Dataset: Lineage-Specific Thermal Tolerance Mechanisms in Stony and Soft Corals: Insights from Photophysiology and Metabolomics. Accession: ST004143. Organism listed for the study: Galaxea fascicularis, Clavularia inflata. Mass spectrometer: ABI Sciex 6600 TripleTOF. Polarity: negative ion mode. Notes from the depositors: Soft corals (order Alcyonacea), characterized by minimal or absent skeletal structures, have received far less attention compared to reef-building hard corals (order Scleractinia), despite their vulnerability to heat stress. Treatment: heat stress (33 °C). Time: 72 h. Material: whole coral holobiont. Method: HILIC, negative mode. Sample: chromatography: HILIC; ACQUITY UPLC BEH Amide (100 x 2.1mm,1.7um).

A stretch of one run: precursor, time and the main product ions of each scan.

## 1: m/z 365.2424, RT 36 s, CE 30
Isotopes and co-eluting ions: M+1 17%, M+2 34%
++++ (above 50% of base peak): m/z 291.1977 347.2575
+++ (15-50%): m/z 109.0377 113.0974 137.0634 247.1972 283.1797 319.2166
++ (4-15%): m/z 57.0355 57.9778 59.0119 85.0293 95.0519 97.0303 121.0691 123.0801 126.0576 127.0584 135.0811 135.0903 136.0527 175.0836 191.1073 240.1493 262.0858 269.1572 269.1687 313.1454

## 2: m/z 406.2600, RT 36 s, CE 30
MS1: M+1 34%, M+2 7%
++++ (above 50% of base peak): m/z 406.2624
+ (below 4%): m/z 124.0401 156.0661 229.0970

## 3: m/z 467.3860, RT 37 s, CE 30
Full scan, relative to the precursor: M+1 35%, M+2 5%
++++ (above 50% of base peak): m/z 467.3887
+ (below 4%): m/z 389.3415

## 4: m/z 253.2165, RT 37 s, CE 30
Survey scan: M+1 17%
++++ (above 50% of base peak): m/z 253.2198

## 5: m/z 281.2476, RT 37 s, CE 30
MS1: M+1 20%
++++ (above 50% of base peak): m/z 281.2486
+ (below 4%): m/z 279.2302

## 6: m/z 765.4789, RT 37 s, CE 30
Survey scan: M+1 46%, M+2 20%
++++ (above 50% of base peak): m/z 765.4838

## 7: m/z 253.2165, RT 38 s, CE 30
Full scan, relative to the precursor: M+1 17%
++++ (above 50% of base peak): m/z 253.2165

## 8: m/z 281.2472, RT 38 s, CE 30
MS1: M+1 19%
++++ (above 50% of base peak): m/z 281.2475

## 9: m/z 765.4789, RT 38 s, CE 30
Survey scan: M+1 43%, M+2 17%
++++ (above 50% of base peak): m/z 765.4809

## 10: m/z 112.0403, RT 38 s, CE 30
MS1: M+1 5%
++++ (above 50% of base peak): m/z 65.9992

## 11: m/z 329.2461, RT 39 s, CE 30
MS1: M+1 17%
++++ (above 50% of base peak): m/z 255.2307 329.2435
+++ (15-50%): m/z 59.0149 307.2704

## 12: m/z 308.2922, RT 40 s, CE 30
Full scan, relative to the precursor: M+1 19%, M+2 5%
++++ (above 50% of base peak): m/z 308.2906
+++ (15-50%): m/z 42.0007
++ (4-15%): m/z 41.9948 58.0307 61.9893

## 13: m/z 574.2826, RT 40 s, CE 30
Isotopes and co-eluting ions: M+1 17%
++++ (above 50% of base peak): m/z 61.9894
++ (4-15%): m/z 253.0918 275.2037 276.2039 277.2087 278.2135 278.2289

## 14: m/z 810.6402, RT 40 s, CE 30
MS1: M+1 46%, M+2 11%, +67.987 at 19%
++++ (above 50% of base peak): m/z 810.6400
++ (4-15%): m/z 630.5713
+ (below 4%): m/z 89.0243 179.0560 630.5982 648.5817 750.5369 751.5594 752.5157 808.0350

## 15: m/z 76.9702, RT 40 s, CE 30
++++ (above 50% of base peak): m/z 59.9690 76.9703

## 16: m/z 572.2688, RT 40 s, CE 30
++++ (above 50% of base peak): m/z 61.9890 275.2000 276.2033
+++ (15-50%): m/z 253.0911
++ (4-15%): m/z 254.0961
+ (below 4%): m/z 232.2143 273.1756

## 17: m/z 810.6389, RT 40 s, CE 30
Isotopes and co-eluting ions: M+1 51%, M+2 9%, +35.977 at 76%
++++ (above 50% of base peak): m/z 810.6470
++ (4-15%): m/z 750.5421
+ (below 4%): m/z 179.0564 630.5778 630.5947 630.6263 648.5659 648.6017 707.4817 708.5217 736.5212 748.5233 751.5613 752.5503 766.5690

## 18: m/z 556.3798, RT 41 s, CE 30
++++ (above 50% of base peak): m/z 279.2299 455.2916
+++ (15-50%): m/z 126.0592 225.0059 437.2927 455.3144 497.3176
++ (4-15%): m/z 59.0136 157.0481 164.9785 175.0603

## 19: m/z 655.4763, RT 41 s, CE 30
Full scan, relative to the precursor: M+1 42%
++++ (above 50% of base peak): m/z 655.4832
+ (below 4%): m/z 87.0078 140.0066 275.1946

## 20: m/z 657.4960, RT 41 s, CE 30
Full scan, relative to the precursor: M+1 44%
++++ (above 50% of base peak): m/z 657.4983
+ (below 4%): m/z 140.0128

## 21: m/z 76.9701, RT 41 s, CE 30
++++ (above 50% of base peak): m/z 59.9686 76.9704

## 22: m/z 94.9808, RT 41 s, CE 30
++++ (above 50% of base peak): m/z 76.9706
++ (4-15%): m/z 59.9682

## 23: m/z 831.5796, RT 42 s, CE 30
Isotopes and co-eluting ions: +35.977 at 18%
++++ (above 50% of base peak): m/z 781.6060 831.5854
+++ (15-50%): m/z 61.9888 710.5162 711.5180 757.5915 769.5760 779.5782 781.5701
++ (4-15%): m/z 306.2462 437.2573 754.5384 754.5667 754.5854 757.6749 767.5656 769.6078 808.6025 808.6349 813.5896
+ (below 4%): m/z 275.2076 332.2599 348.2545 628.5543 683.4817 709.5027 710.4808 756.5888

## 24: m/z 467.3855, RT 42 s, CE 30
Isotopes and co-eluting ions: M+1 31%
++++ (above 50% of base peak): m/z 467.3862
+ (below 4%): m/z 283.2717 305.2382 361.3136 389.3465

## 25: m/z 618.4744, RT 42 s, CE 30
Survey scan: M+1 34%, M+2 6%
++++ (above 50% of base peak): m/z 618.4749
+ (below 4%): m/z 199.1273 350.2253

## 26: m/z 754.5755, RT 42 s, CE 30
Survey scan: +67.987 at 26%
++++ (above 50% of base peak): m/z 303.2273 304.2353 305.2375 317.2066 574.5168 736.4705
+++ (15-50%): m/z 255.2276 436.2777 468.3315 574.4974 592.5422 736.5297

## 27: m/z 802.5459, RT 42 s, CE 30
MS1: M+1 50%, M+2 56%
++++ (above 50% of base peak): m/z 752.5566
++ (4-15%): m/z 728.5441 750.5366
+ (below 4%): m/z 303.2319 778.5723

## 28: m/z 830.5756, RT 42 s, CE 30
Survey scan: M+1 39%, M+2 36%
++++ (above 50% of base peak): m/z 756.5784 780.5835 830.5750
+++ (15-50%): m/z 61.9889 709.5014 710.5128 753.5626 768.5822
++ (4-15%): m/z 303.2337 683.4847 708.4966 752.5555 755.5786 778.5632 786.5974 794.6129
+ (below 4%): m/z 754.5436 755.6049 778.6034 802.5493

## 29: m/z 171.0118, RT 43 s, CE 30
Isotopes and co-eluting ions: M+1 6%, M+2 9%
++++ (above 50% of base peak): m/z 79.9592
+++ (15-50%): m/z 107.0506 171.0127
+ (below 4%): m/z 80.9685 106.0408 138.9852

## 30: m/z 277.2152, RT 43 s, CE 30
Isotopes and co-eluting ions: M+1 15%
++++ (above 50% of base peak): m/z 96.9585 277.2125
+++ (15-50%): m/z 59.0148 146.0781 233.1531

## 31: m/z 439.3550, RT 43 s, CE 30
++++ (above 50% of base peak): m/z 439.3581
+++ (15-50%): m/z 126.0524 253.2249 347.2638
+ (below 4%): m/z 61.9909

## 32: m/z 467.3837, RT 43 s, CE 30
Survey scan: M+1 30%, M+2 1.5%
++++ (above 50% of base peak): m/z 467.3883
+ (below 4%): m/z 281.2527 305.2412

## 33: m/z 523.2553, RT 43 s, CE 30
++++ (above 50% of base peak): m/z 227.1974 243.1743 253.0889
+++ (15-50%): m/z 287.1634 467.3880
++ (4-15%): m/z 59.0178

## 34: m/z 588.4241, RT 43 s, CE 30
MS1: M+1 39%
++++ (above 50% of base peak): m/z 588.4302
+ (below 4%): m/z 278.2484 322.2711 540.4836

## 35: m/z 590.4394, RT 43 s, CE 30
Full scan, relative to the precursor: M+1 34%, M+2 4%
++++ (above 50% of base peak): m/z 590.4412
+ (below 4%): m/z 552.4900 588.4236 588.4853

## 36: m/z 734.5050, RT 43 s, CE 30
++++ (above 50% of base peak): m/z 734.4987
++ (4-15%): m/z 301.2186 590.4446 590.4541
+ (below 4%): m/z 301.2480 590.4217

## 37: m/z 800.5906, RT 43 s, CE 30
++++ (above 50% of base peak): m/z 750.5394
+++ (15-50%): m/z 726.5502
++ (4-15%): m/z 277.2182 301.2199 726.5226
+ (below 4%): m/z 725.5331 738.5407 740.5247 750.4582 754.5645 768.5337 800.5885

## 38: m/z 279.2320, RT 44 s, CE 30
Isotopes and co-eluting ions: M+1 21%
++++ (above 50% of base peak): m/z 279.2308
+ (below 4%): m/z 261.2184

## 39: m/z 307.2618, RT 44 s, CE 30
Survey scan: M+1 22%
++++ (above 50% of base peak): m/z 307.2638
+ (below 4%): m/z 96.9625 121.0667

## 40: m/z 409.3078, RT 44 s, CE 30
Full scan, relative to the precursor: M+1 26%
++++ (above 50% of base peak): m/z 409.3020
+++ (15-50%): m/z 59.0167 287.1717 307.2571 365.3287
++ (4-15%): m/z 78.9231 96.9651 229.1932 265.1458 311.2710

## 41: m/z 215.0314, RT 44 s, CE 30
++++ (above 50% of base peak): m/z 135.0446 155.0585
+++ (15-50%): m/z 91.0238 96.9602 97.0293

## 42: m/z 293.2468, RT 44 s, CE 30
++++ (above 50% of base peak): m/z 61.9881 79.9599
+++ (15-50%): m/z 96.9636 192.0711

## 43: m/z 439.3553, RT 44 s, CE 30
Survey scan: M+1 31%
++++ (above 50% of base peak): m/z 439.3571
++ (4-15%): m/z 347.2589
+ (below 4%): m/z 209.1504

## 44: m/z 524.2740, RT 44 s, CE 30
++++ (above 50% of base peak): m/z 331.2629
+++ (15-50%): m/z 524.2716
++ (4-15%): m/z 191.9985 228.1987 331.2949
+ (below 4%): m/z 227.2046 304.2314

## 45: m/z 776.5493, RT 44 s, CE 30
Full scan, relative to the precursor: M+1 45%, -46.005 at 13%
++++ (above 50% of base peak): m/z 702.5228 726.5435 776.5518
+++ (15-50%): m/z 331.2632 702.5759 724.5142
++ (4-15%): m/z 61.9920 327.2324 702.5488 724.5028

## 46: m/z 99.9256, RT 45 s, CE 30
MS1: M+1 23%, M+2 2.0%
++++ (above 50% of base peak): m/z 41.9978 83.9314

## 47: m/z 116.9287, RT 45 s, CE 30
++++ (above 50% of base peak): m/z 99.9255
+ (below 4%): m/z 116.9289

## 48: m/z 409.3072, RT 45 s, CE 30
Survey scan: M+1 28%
++++ (above 50% of base peak): m/z 365.3185 409.3045
+++ (15-50%): m/z 59.0154 112.0452 221.0294 259.2412 265.1432 311.2632
++ (4-15%): m/z 59.0215 127.0709 179.1031 303.2262 331.2644

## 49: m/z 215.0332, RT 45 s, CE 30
++++ (above 50% of base peak): m/z 59.0132 96.9623 155.0568

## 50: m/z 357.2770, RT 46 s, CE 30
++++ (above 50% of base peak): m/z 112.0401 183.0091
+++ (15-50%): m/z 59.0156 88.0074

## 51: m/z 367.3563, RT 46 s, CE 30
++++ (above 50% of base peak): m/z 367.3517
+++ (15-50%): m/z 305.2458
++ (4-15%): m/z 59.0124 61.9904 117.0143
